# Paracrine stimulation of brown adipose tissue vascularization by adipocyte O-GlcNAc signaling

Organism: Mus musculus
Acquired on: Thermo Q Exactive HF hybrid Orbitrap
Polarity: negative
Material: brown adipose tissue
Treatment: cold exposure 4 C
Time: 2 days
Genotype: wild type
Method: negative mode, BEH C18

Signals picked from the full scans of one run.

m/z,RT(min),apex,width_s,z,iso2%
262.074,7.71,1.9e4,5,-,-
349.124,7.71,1.8e4,3,-,-
237.149,7.72,2.7e5,3,1,-
353.233,7.72,8.0e4,3,1,-
248.080,7.72,2.7e4,13,2,-
306.146,7.72,1.6e4,3,-,-
305.137,7.72,1.6e4,2,-,-
169.123,7.73,3.3e4,4,-,-
297.047,7.73,1.7e4,2,-,-
371.190,7.74,2.6e4,2,-,-
325.148,7.76,2.2e4,7,-,-
601.328,7.77,2.3e4,4,1,-
209.155,7.77,1.5e4,3,-,-
581.241,7.77,1.4e4,3,-,-
425.103,7.78,4.3e4,3,1,-
277.144,7.78,4.0e4,3,1,-
271.191,7.78,3.7e4,3,-,-
285.207,7.79,2.9e4,3,-,-
174.956,7.81,2.1e5,64,-,-
200.012,7.81,4.4e4,3,-,-
285.126,7.81,1.8e4,3,-,-
202.009,7.81,1.4e4,3,-,-
523.283,7.82,1.5e4,3,-,-
339.163,7.83,5.4e4,3,-,-
533.311,7.83,3.5e4,3,1,-
514.284,7.83,2.4e4,3,-,-
550.301,7.83,2.3e4,3,1,-
314.179,7.84,1.4e4,3,-,-
283.191,7.84,5.4e4,3,1,-
369.174,7.84,5.2e4,3,-,-
353.233,7.85,3.1e4,3,1,-
335.051,7.85,1.3e4,4,-,-
212.108,7.86,1.5e4,3,-,-
129.976,7.87,2.2e5,8,-,-
272.169,7.88,4.9e4,3,1,-
285.164,7.88,2.5e4,3,-,-
239.159,7.88,1.6e4,3,-,-
380.221,7.89,2.7e4,3,-,-
325.202,7.90,4.4e4,3,1,-
305.176,7.90,3.9e4,3,-,-
390.249,7.90,2.8e4,3,-,-
407.240,7.90,2.7e4,3,-,-
294.084,7.91,2.7e4,3,-,-
374.255,7.92,2.8e4,11,1,-
364.226,7.92,2.0e4,7,-,-
342.174,7.92,4.2e4,3,-,-
277.144,7.93,2.6e4,3,-,-
391.245,7.93,1.8e4,5,-,-
459.202,7.94,1.6e5,3,1,-
449.173,7.94,2.7e4,3,-,-
371.207,7.94,2.0e4,3,-,-
372.239,7.95,7.1e4,4,-,-
272.169,7.95,4.2e4,3,-,-
243.196,7.95,3.4e4,3,1,-
340.156,7.95,1.8e4,3,-,-
354.229,7.96,2.4e4,6,-,-
301.121,7.96,1.4e4,3,-,-
431.171,7.96,1.4e4,4,-,-
297.116,7.96,1.3e4,3,-,-
287.222,7.97,2.9e4,3,-,-
506.252,7.97,1.5e4,3,-,-
119.947,7.98,1.3e5,72,-,-
327.218,7.98,7.2e4,6,1,-
299.026,7.98,1.7e4,3,-,-
309.207,7.99,2.1e5,5,1,-
344.154,7.99,5.0e4,3,-,-
307.191,7.99,2.1e4,3,-,-
443.197,7.99,1.7e4,3,-,-
506.193,7.99,1.6e4,3,-,-
479.174,7.99,1.5e4,3,-,-
447.134,7.99,1.4e4,3,-,-
395.205,7.99,1.4e4,4,-,-
483.151,8.00,2.5e4,6,1,-
241.072,8.01,4.7e4,6,-,-
94.925,8.01,2.8e4,163,-,-
277.181,8.02,3.1e4,3,-,-
215.165,8.02,2.8e4,4,-,-
379.210,8.02,2.3e4,8,-,-
239.165,8.02,2.3e4,4,-,-
373.234,8.02,1.8e4,6,-,-
284.223,8.03,2.2e5,3,1,-
356.244,8.03,9.9e4,6,1,-
341.179,8.04,1.2e5,3,1,-
371.190,8.04,4.7e4,3,1,-
506.252,8.04,1.5e4,2,-,-
129.976,8.05,2.1e5,57,-,-
130.992,8.05,2.1e4,44,-,-
389.229,8.08,2.9e4,7,-,-
362.210,8.09,5.6e4,5,1,33
328.213,8.09,5.3e4,3,1,-
249.149,8.09,4.7e4,4,1,-
179.108,8.09,3.3e4,3,-,-
372.239,8.10,1.7e5,5,1,-
344.200,8.10,6.3e4,3,1,33
371.219,8.10,4.5e4,3,-,-
259.191,8.10,1.7e4,3,-,-
354.229,8.11,1.5e5,3,1,-
241.181,8.11,8.1e4,3,1,-
308.223,8.13,7.8e4,4,1,-
335.223,8.13,4.0e4,5,-,-
283.152,8.14,1.7e5,3,1,-
300.143,8.14,1.1e5,3,-,-
351.140,8.14,4.2e4,3,-,-
273.124,8.14,2.8e4,3,-,-
337.119,8.14,2.6e4,3,-,-
229.181,8.14,2.6e4,4,-,-
419.127,8.14,2.2e4,2,-,-
354.109,8.14,2.0e4,3,-,-
377.194,8.14,1.9e4,2,-,-
323.223,8.14,1.4e5,4,1,-
194.082,8.14,3.6e4,4,-,-
283.191,8.15,3.3e4,5,-,-
267.196,8.15,2.6e4,4,-,-
431.171,8.15,1.7e4,4,-,-
209.118,8.17,8.3e4,4,1,-
171.103,8.17,8.3e4,6,1,-
395.205,8.17,6.8e4,5,1,-
291.196,8.17,6.1e4,5,1,-
335.150,8.17,5.1e4,3,1,-
363.194,8.17,3.6e4,3,-,-
137.097,8.17,3.4e4,3,-,-
463.192,8.17,2.8e4,6,-,-
476.192,8.17,2.1e4,3,-,-
412.195,8.17,1.8e4,6,-,-
353.179,8.18,8.4e4,3,-,-
346.215,8.18,6.2e4,3,1,31
249.153,8.18,4.8e4,3,-,-
294.179,8.18,3.4e4,5,-,-
343.212,8.18,2.4e4,2,-,-
373.234,8.18,2.0e4,6,-,-
190.109,8.18,2.0e4,4,-,-
223.134,8.18,1.8e4,4,-,-
186.929,8.18,1.5e4,62,-,-
197.118,8.18,1.4e4,7,-,-
130.087,8.19,1.2e5,324,-,-
195.139,8.19,7.1e4,3,-,-
285.207,8.20,1.4e5,3,1,-
375.140,8.20,1.2e5,3,1,-
354.228,8.20,1.0e5,3,1,-
297.124,8.20,1.0e5,3,1,27
344.200,8.20,9.5e4,3,1,30
479.337,8.20,5.2e4,3,-,-
443.127,8.20,4.8e4,3,1,-
371.219,8.20,2.8e4,4,1,-
365.111,8.20,2.4e4,3,-,-
397.122,8.20,2.2e4,2,-,-
179.144,8.20,2.1e4,3,-,-
433.099,8.20,1.9e4,2,-,-
275.142,8.20,1.7e4,3,-,-
465.109,8.20,1.7e4,2,-,-
392.130,8.20,1.5e4,2,-,-
177.165,8.20,1.3e4,3,-,-
291.178,8.20,1.3e4,2,-,-
501.319,8.21,2.6e4,2,-,-
328.249,8.21,2.2e4,3,-,-
487.323,8.21,2.1e4,2,-,-
253.181,8.22,1.3e5,3,1,-
227.165,8.22,5.1e4,3,-,-
267.114,8.22,4.0e4,3,-,-
287.222,8.22,1.8e4,3,-,-
284.223,8.22,1.5e4,4,-,-
311.223,8.24,2.7e5,4,-,-
277.144,8.24,3.0e4,3,-,-
395.244,8.24,2.5e4,3,-,-
431.221,8.24,1.3e4,3,-,-
291.160,8.25,4.9e4,11,1,-
307.077,8.25,1.5e4,3,-,-
497.167,8.26,1.8e5,10,1,8
517.316,8.26,4.2e4,3,1,-
587.137,8.26,2.0e4,9,1,-
248.080,8.27,3.1e5,10,2,-
519.148,8.27,7.0e4,10,1,9
249.078,8.27,2.7e4,10,2,-
213.113,8.27,1.5e4,10,-,-
308.223,8.28,5.1e4,4,1,-
243.196,8.28,3.1e4,3,-,-
371.219,8.28,2.6e4,3,-,-
381.226,8.28,2.2e4,3,-,-
360.275,8.28,2.1e4,3,-,-
470.993,8.28,1.9e4,3,-,-
350.247,8.28,1.3e4,2,-,-
267.196,8.29,4.1e4,4,1,-
171.139,8.29,2.1e4,3,-,-
397.108,8.30,3.3e5,3,1,4
443.113,8.30,3.9e4,4,1,-
433.085,8.30,3.2e4,3,1,32
460.103,8.30,3.1e4,3,1,-
277.144,8.31,1.2e5,2,1,-
362.122,8.31,1.7e4,3,-,-
442.292,8.33,1.3e4,3,-,-
210.937,8.33,2.0e4,68,-,-
475.284,8.34,7.4e4,3,1,-
319.191,8.34,7.0e4,6,1,-
308.099,8.34,2.7e4,3,-,-
351.218,8.34,2.2e4,2,-,-
274.184,8.35,9.6e4,3,1,-
309.153,8.35,3.7e4,3,-,-
385.205,8.35,1.9e4,3,-,-
325.238,8.35,1.3e4,9,-,-
355.195,8.36,1.9e5,3,1,-
